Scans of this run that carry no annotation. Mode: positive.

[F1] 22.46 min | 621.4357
83.0840 6
109.1079 7
119.0980 6
147.0776 7
159.0843 9
161.0954 54
161.1967 5
162.1032 10
175.1089 19
203.1463 5
215.1389 21
227.1405 10
229.1542 13
229.1969 6
237.1803 6
245.1626 5
271.2014 11
283.2036 11
285.2220 100
286.2290 23
287.2227 6
295.2230 5
301.2190 27
303.2299 28
319.2213 17
518.7241 6
585.4345 18
586.4351 9

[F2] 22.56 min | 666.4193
107.0889 6
109.0998 13
187.1504 6
205.0813 4
205.1822 5
207.0904 3
215.1232 3
223.0944 4
227.1074 7
241.2043 6
255.2074 6
259.2057 15
267.1753 3
273.2188 9
284.2186 3
285.1841 5
295.1569 4
301.2171 17
302.2100 5
313.1798 34
314.1805 6
319.2317 16
320.2491 5
331.1967 12
649.4109 100
649.6100 5
650.4141 43
651.4390 7

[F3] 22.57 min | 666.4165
109.1020 21
121.0657 5
145.0980 4
147.0764 7
177.0917 3
191.1463 5
225.1089 3
227.1070 16
241.1949 7
255.2141 6
259.2031 12
267.1593 5
273.2221 7
285.1905 5
295.1870 4
301.2137 23
302.2169 6
313.1830 30
313.2768 4
314.1820 6
319.2264 20
320.2250 5
331.1960 10
332.1953 5
349.1998 3
649.4058 100
650.4106 45
651.4200 14

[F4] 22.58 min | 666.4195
109.1009 18
121.0647 6
147.0821 3
189.0885 4
205.0867 3
209.0949 4
227.1072 7
231.2136 4
241.2028 4
255.2068 4
259.2062 10
260.2109 5
267.1738 4
273.2212 12
283.1988 4
285.1845 6
295.1681 7
301.2157 20
302.2223 4
303.1913 3
313.1811 36
314.1809 11
319.2267 16
320.2221 10
331.1870 12
649.4074 100
650.4102 46
651.4146 11

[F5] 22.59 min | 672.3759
299.2281 100

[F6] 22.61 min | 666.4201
109.1033 12
121.0647 3
135.0790 3
189.0905 3
205.0911 2
227.1112 9
228.1132 3
231.2089 3
233.1561 5
241.1906 4
259.2084 9
267.1802 3
271.1921 3
273.2196 6
285.1796 6
286.1857 3
295.1654 3
301.2160 19
302.2194 3
313.1795 22
314.1883 5
319.2287 10
320.2228 4
331.1921 12
332.1922 3
649.4088 100
650.4106 40
651.4181 9

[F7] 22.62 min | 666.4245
109.1013 17
121.0644 5
135.0799 3
161.0952 3
205.0984 6
205.1405 3
223.0935 4
225.0910 2
227.1072 10
233.1542 3
241.1914 5
255.2137 6
259.2124 6
267.1865 3
273.2218 11
283.2018 3
285.1850 3
295.1677 7
301.2190 18
302.2242 4
313.1770 24
314.1817 5
319.2277 17
320.2277 4
331.1962 14
649.4084 100
650.4149 40
651.4164 14

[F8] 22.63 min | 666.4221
95.0869 3
109.1002 15
111.1173 3
121.0673 3
135.0800 4
175.1099 4
205.0792 5
227.1042 10
231.2091 3
241.1897 3
245.1544 4
259.2086 11
273.2202 9
283.2059 3
285.1812 11
295.1689 3
301.2175 18
302.2226 3
313.1763 24
314.1891 8
315.2138 3
319.2260 15
331.1892 14
332.1932 4
649.4075 100
650.4078 39
650.5032 11
651.4042 8

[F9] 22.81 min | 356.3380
62.0606 100
67.0574 6
69.0719 6
71.0855 35
72.0873 6
81.0664 8
83.0893 7
85.0987 12
86.1018 5
95.0859 15
109.1040 7
338.3382 17
339.3282 21
340.3308 7

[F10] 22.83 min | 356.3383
62.0598 100
67.0534 9
69.0699 7
71.0861 18
81.0693 10
85.0993 24
95.0885 10
109.0993 6
123.1157 4
137.1322 5
338.3392 14
339.3309 24
339.3957 5
340.3409 5

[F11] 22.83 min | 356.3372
62.0604 100
71.0854 23
81.0690 15
83.0863 19
85.1032 21
95.0832 19
97.1042 11
109.1037 11
113.1335 6
142.1881 6
235.2914 6
338.3405 19
339.3286 39
340.3354 6

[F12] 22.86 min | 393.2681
376.2590 100
377.2656 28
378.2745 5

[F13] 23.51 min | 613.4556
67.0529 62
81.0698 41
95.0825 40
109.0978 38
137.1403 36
141.0933 31
149.1314 35
161.0958 32
220.1918 38
243.1653 33
253.2096 32
259.1935 78
261.2197 34
281.2180 36
288.2121 36
299.2353 34
333.2422 62
335.2498 100
335.4122 32
337.2706 59
337.3228 51
338.3313 43
489.4233 44
491.3463 50
544.4567 31
581.0426 36
595.4826 73
595.6219 32

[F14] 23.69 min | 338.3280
67.0541 13
69.0700 62
71.0847 46
81.0703 25
83.0848 100
85.0993 29
86.0603 18
93.0718 21
95.0867 37
97.0655 29
97.1018 83
98.0990 12
100.0766 30
107.0854 14
109.1008 38
111.0820 18
111.1163 19
114.0915 51
121.1003 31
123.1180 27
125.0969 11
125.1356 22
128.1060 27
135.1185 32
149.1308 21
163.1497 11
303.3075 11
321.3167 13

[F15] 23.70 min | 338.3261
69.0695 100
71.0868 29
81.0699 59
83.0856 88
84.0869 17
85.0996 45
86.0606 20
93.0700 23
95.0858 63
97.0648 46
97.1021 95
100.0768 36
107.0859 21
109.1024 29
111.0811 23
111.1168 48
114.0921 51
121.1011 57
123.1181 25
125.0940 26
125.1324 27
128.1068 22
135.1158 34
139.1121 22
142.1196 20
149.1327 18
163.1428 21
212.2002 17

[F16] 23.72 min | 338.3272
69.0695 66
71.0853 42
72.0440 8
72.0815 8
79.0543 9
81.0701 43
83.0847 100
85.1002 21
86.0594 12
93.0700 14
95.0836 51
97.0647 18
97.1016 59
100.0768 32
107.0874 11
109.1002 15
111.0808 26
111.1164 36
114.0899 43
121.1005 25
123.1197 10
125.0963 18
128.1050 20
135.1169 33
139.1129 9
142.1223 11
149.1313 13
163.1471 15

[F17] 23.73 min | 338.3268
67.0538 18
69.0698 80
71.0850 41
81.0690 34
83.0849 100
85.1001 34
86.0605 16
95.0863 46
97.0656 28
97.1006 88
100.0763 26
107.0861 26
109.1022 29
111.0803 36
111.1174 36
114.0919 42
121.1006 24
125.0959 24
125.1316 12
128.1079 15
135.1162 29
137.1337 11
139.1129 11
142.1227 17
149.1324 23
163.1513 11
170.1501 13
198.1804 10

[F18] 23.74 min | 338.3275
69.0697 70
71.0844 51
81.0711 43
83.0854 100
84.0854 11
85.1016 25
86.0587 25
93.0709 29
95.0852 49
97.0648 38
97.1015 90
100.0772 30
107.0842 25
109.1029 26
111.0797 39
111.1142 42
114.0907 38
121.1008 34
123.1168 16
125.0959 24
125.1300 13
128.1064 26
135.1162 28
139.1071 13
142.1230 29
149.1319 23
156.1371 18
163.1470 14

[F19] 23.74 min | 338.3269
67.0539 35
69.0689 93
71.0860 44
81.0701 57
83.0857 100
85.1006 19
86.0594 17
93.0703 25
95.0859 45
97.0656 34
97.1009 96
100.0778 35
107.0865 25
109.1020 37
111.0802 42
111.1177 54
114.0930 47
121.1018 33
125.0952 31
128.1090 20
135.1182 27
139.1110 23
142.1198 18
149.1308 24
153.1253 18
167.1444 16
170.1549 15
303.2934 15

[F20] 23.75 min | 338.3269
67.0529 24
69.0697 89
71.0845 50
81.0689 34
83.0848 87
85.0991 25
86.0586 23
93.0703 14
95.0848 65
97.0648 48
97.1007 100
100.0759 37
107.0843 19
109.1004 26
111.0787 20
111.1174 46
114.0924 50
121.1000 32
123.1165 18
125.0954 29
125.1292 15
128.1063 25
135.1171 48
139.1113 18
149.1324 14
153.1272 14
163.1464 14
303.3078 14

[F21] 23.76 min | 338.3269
69.0698 100
70.0728 14
71.0849 40
79.0536 13
81.0702 30
83.0866 98
85.1010 38
86.0611 12
93.0693 21
95.0849 56
97.0649 28
97.1016 83
100.0755 35
107.0864 27
109.1023 11
111.0807 31
111.1152 43
114.0900 45
121.1017 27
123.1237 13
125.0953 23
128.1084 12
135.1163 22
139.1113 16
142.1212 18
149.1332 15
163.1487 12
170.1565 12

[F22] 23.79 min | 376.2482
210.1913 28
218.1294 32
275.2002 29
292.1861 53
292.2339 69
293.1746 64
302.1887 100
337.2438 29

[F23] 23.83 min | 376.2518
152.9100 32
209.1261 100
292.2004 55
293.1805 54
293.2138 72
302.1928 52
303.1914 32

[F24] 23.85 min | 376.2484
292.2060 76
293.1827 100
302.1953 54
358.2856 28
374.2532 50

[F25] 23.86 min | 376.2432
81.0675 35
178.0913 33
292.2046 100
293.1911 58
302.1900 48
358.2451 31

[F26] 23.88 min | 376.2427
209.1301 65
292.1975 77
293.1830 88
302.1891 100
303.2211 52

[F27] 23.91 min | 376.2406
69.0806 30
230.1242 33
275.1736 30
292.1969 100
293.1925 34
294.1799 49
302.1880 59
303.1779 43

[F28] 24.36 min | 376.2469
274.1883 40
275.1814 43
292.1952 36
293.2001 43
294.1812 36
302.1843 100
303.2243 37
358.2589 36
359.2846 37

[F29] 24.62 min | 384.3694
62.0609 100
63.0647 9
71.0862 21
81.0698 11
83.0850 18
85.1003 23
95.0851 10
99.1162 5
109.1049 5
111.1149 5
123.1143 6
268.1567 5
366.3745 23
367.3611 46

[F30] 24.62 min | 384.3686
62.0599 100
63.0617 5
67.0536 5
69.0700 4
71.0854 16
72.0871 4
81.0698 10
83.0858 10
85.1013 17
92.9943 3
95.0839 16
97.1005 6
99.1137 7
109.0999 12
113.1271 5
127.1440 3
318.2097 3
366.3694 13
367.3586 20
368.3811 5
384.3700 7

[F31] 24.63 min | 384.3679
62.0598 100
69.0685 8
71.0850 33
81.0705 7
83.0852 11
85.1011 21
95.0852 17
97.0994 15
99.1176 4
109.0978 10
111.1174 8
113.1327 5
123.1131 6
123.1381 4
155.1824 5
366.3708 15
367.3538 29
368.3616 9
368.4553 4

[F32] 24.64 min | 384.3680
62.0601 100
63.0614 5
67.0502 3
69.0692 6
71.0838 24
81.0694 7
81.0914 3
83.0871 5
85.1003 21
95.0848 20
97.1020 5
99.1161 9
109.1014 12
111.1105 3
123.1229 4
137.1299 3
141.1788 2
153.1277 3
324.3805 3
366.3773 16
367.3636 26
368.3628 8
369.4235 2

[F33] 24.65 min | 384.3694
57.0756 4
62.0603 100
63.0637 6
67.0535 3
69.0716 7
71.0849 21
72.0868 3
81.0706 6
83.0876 4
85.0994 23
93.0777 3
95.0868 11
97.0639 3
97.1012 11
109.1018 10
111.1128 3
113.1306 3
127.1506 2
137.1296 4
322.3679 3
366.3648 18
367.3609 21
368.3558 10

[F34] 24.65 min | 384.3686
57.0724 6
62.0607 100
63.0631 4
67.0549 3
69.0715 6
71.0496 3
71.0848 25
81.0682 10
83.0848 16
85.1019 19
86.1031 5
95.0871 15
97.1021 9
99.1143 4
109.1031 12
111.1122 4
113.1304 3
123.1124 5
127.1472 4
137.1267 3
153.1582 3
366.3747 10
367.3575 29
368.3482 9

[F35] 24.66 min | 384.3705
62.0600 100
63.0609 4
67.0540 7
69.0667 6
71.0857 25
81.0690 12
83.0852 10
85.1011 30
95.0845 19
95.1280 3
96.0854 3
97.1024 6
99.1145 5
109.1033 13
112.1250 3
123.1183 6
137.1319 4
279.0190 3
323.3284 3
366.3719 17
367.3644 33
368.3554 7

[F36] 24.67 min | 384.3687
62.0603 100
63.0643 4
67.0545 5
69.0714 4
71.0842 21
81.0692 8
83.0843 7
85.1010 16
95.0848 14
97.1022 8
109.1014 5
111.1129 5
113.1329 4
123.1213 3
127.1495 3
137.1290 4
366.3722 16
367.3613 20
368.3665 9

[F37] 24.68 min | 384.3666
62.0595 100
63.0646 3
67.0531 8
71.0851 23
81.0686 12
83.0847 9
85.1021 14
95.0839 19
97.1014 7
99.1199 6
109.1021 8
111.1231 4
113.1532 3
123.1215 3
127.1434 3
365.4006 3
366.3798 11
367.3609 20
368.3551 8

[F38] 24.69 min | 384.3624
62.0603 100
67.0552 5
69.0677 6
71.0849 13
81.0696 11
83.0811 4
85.0629 5
85.1012 19
95.0871 9
97.1015 9
109.1021 9
328.1135 4
366.3809 17
367.3590 18
368.3562 19

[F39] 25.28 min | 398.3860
62.0587 100
71.0809 46
111.1161 36
381.3806 72
381.9865 34

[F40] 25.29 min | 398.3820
62.0600 100
69.0302 42
85.1010 45
381.3623 47

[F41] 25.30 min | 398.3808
62.0593 100
123.1142 30
380.4005 47
381.3883 34

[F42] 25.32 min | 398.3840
62.0600 100
126.0964 31
381.3653 41

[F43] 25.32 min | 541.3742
109.1007 49
169.1177 6
175.0749 9
203.0682 5
203.1106 6
205.0846 29
206.0886 10
215.0682 9
217.0820 6
229.0906 6
283.2103 6
285.2224 7
295.1675 7
313.1794 100
314.1784 28
315.1763 6
332.1837 6

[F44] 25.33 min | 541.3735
109.1020 71
205.0853 51
206.1184 7
229.0900 5
243.1027 7
310.8637 7
313.1803 100
314.1837 47
473.9544 7

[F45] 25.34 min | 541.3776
109.1010 61
110.1112 8
177.1536 5
203.1216 7
205.0826 51
206.0867 8
217.0941 7
229.1071 5
313.1795 100
314.1836 18
541.3701 5

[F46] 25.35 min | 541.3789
109.1030 46
110.1034 7
205.0865 26
217.1144 5
229.0905 6
243.1143 6
284.2027 5
313.1774 100
314.1850 31
332.1709 7
337.1585 5

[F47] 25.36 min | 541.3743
109.1001 53
205.0860 38
206.0910 15
225.1271 5
267.8038 5
313.1799 100
314.1845 26

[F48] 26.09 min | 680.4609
516.8026 6
551.3247 9
607.3936 24
608.4008 14
608.4862 8
663.4493 100
664.4496 44
665.4496 8
665.5070 5
678.6375 5

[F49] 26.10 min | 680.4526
551.3268 18
551.5331 5
607.3951 41
608.3896 14
663.4499 100
664.4507 50
664.6545 6
665.4646 11
665.5297 6

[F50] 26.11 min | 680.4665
551.3362 14
552.3229 6
607.3868 36
608.3846 15
663.4507 100
663.7950 5
664.4544 52
665.4551 7

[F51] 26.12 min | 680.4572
495.2568 7
551.3320 12
607.3972 25
608.3909 18
663.4531 100
663.6189 6
664.4544 46
665.4688 8

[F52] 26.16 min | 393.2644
293.1948 6
302.1838 3
376.2572 100
377.2649 22
378.2663 5

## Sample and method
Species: Eremophila retropila
Mass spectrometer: micrOTOF-Q II
Setting: eremean
Phylogenetic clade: h
Material: leaf extract
Title: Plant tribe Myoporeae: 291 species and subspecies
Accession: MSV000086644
